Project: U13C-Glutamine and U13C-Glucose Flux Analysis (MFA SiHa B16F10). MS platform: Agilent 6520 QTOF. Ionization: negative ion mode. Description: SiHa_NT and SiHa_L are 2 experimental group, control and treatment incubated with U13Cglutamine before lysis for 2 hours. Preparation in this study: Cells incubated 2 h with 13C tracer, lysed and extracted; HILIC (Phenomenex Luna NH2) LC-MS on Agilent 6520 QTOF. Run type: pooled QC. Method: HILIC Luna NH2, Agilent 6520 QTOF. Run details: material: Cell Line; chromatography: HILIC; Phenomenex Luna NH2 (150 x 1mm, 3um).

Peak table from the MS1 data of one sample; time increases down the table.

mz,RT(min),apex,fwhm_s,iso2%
390.820,20.65,1.8e3,26,-
577.823,20.65,1.5e3,14,-
175.959,20.65,1.2e3,4,-
492.796,20.65,1.2e3,41,-
413.826,20.68,2.0e3,8,-
314.884,20.68,1.6e3,15,-
285.096,20.68,1.6e3,26,-
236.865,20.68,1.6e3,26,-
446.785,20.70,1.2e3,27,-
452.826,20.70,1.2e3,12,-
368.812,20.71,2.1e3,12,-
252.870,20.71,1.4e3,84,-
174.062,20.73,1.8e3,10,-
176.936,20.78,1.8e3,37,-
364.890,20.80,1.2e3,33,-
175.959,20.80,1.2e3,20,-
193.057,20.81,1.4e3,15,-
330.996,20.81,1.4e3,29,-
410.565,20.83,2.9e3,22,-
693.732,20.83,1.4e3,21,-
535.082,20.83,1.3e3,25,-
452.822,20.85,1.4e3,43,-
432.266,20.85,1.2e3,53,-
285.049,20.86,2.5e3,134,-
271.882,20.86,2.1e3,18,-
259.923,20.88,3.0e3,100,-
191.020,20.88,1.7e3,37,-
176.932,20.90,1.8e3,12,-
192.070,20.90,1.2e3,10,-
350.853,20.90,1.2e3,19,-
478.835,20.90,1.1e3,10,-
390.814,20.96,1.7e3,14,-
408.825,20.98,2.3e3,39,-
550.768,20.98,1.7e3,32,-
254.906,21.00,2.2e3,33,-
192.951,21.00,1.7e3,31,-
312.842,21.00,1.6e3,21,-
196.999,21.00,1.5e3,11,-
193.055,21.00,1.3e3,14,-
983.003,21.01,1.2e3,70,-
551.812,21.01,1.1e3,14,-
612.786,21.03,1.7e3,49,-
410.827,21.05,1.2e3,33,-
390.862,21.05,1.2e3,8,-
332.870,21.06,1.5e3,18,-
141.018,21.06,1.3e3,60,-
503.958,21.08,2.5e3,20,-
557.887,21.08,1.8e3,11,-
311.095,21.08,1.2e3,17,-
557.891,21.10,1.8e3,15,-
423.996,21.10,1.3e3,17,-
541.931,21.11,2.9e3,16,-
390.824,21.11,1.7e3,6,-
655.794,21.11,1.4e3,12,-
271.886,21.13,1.7e3,14,-
177.038,21.13,1.6e3,23,-
544.856,21.13,1.3e3,6,-
390.965,21.13,1.3e3,56,-
594.777,21.15,2.2e3,73,-
340.901,21.15,1.3e3,8,-
478.842,21.15,1.2e3,12,-
413.858,21.16,3.4e3,16,-
553.819,21.16,1.7e3,46,-
560.811,21.16,1.6e3,19,-
331.000,21.16,1.5e3,8,-
272.092,21.16,1.4e3,91,-
537.807,21.16,1.3e3,51,-
208.938,21.18,1.5e3,6,-
317.895,21.20,1.5e3,18,-
134.974,21.20,1.2e3,62,-
314.889,21.21,1.6e3,8,-
340.894,21.23,1.4e3,8,-
276.927,21.23,1.2e3,11,-
408.830,21.25,2.4e3,27,-
264.010,21.25,2.3e3,126,-
491.803,21.25,1.4e3,52,-
271.097,21.25,1.2e3,36,-
175.958,21.25,1.2e3,11,-
272.881,21.26,3.3e3,78,-
295.891,21.26,1.9e3,67,-
150.945,21.26,1.7e3,70,-
220.890,21.26,1.4e3,25,-
254.907,21.30,2.3e3,18,-
486.981,21.30,2.1e3,25,-
276.881,21.30,2.0e3,48,-
323.028,21.30,1.8e3,19,-
196.995,21.30,1.7e3,40,-
332.876,21.30,1.6e3,36,-
320.889,21.30,1.3e3,35,-
484.880,21.30,1.3e3,10,-
527.944,21.31,2.8e3,5,-
319.890,21.31,2.3e3,31,-
431.832,21.31,2.0e3,11,-
330.997,21.31,1.9e3,117,-
176.982,21.31,1.5e3,65,-
275.109,21.31,1.5e3,21,-
272.937,21.31,1.5e3,13,-
175.956,21.31,1.3e3,10,-
211.076,21.31,1.3e3,20,-
256.961,21.31,1.1e3,96,-
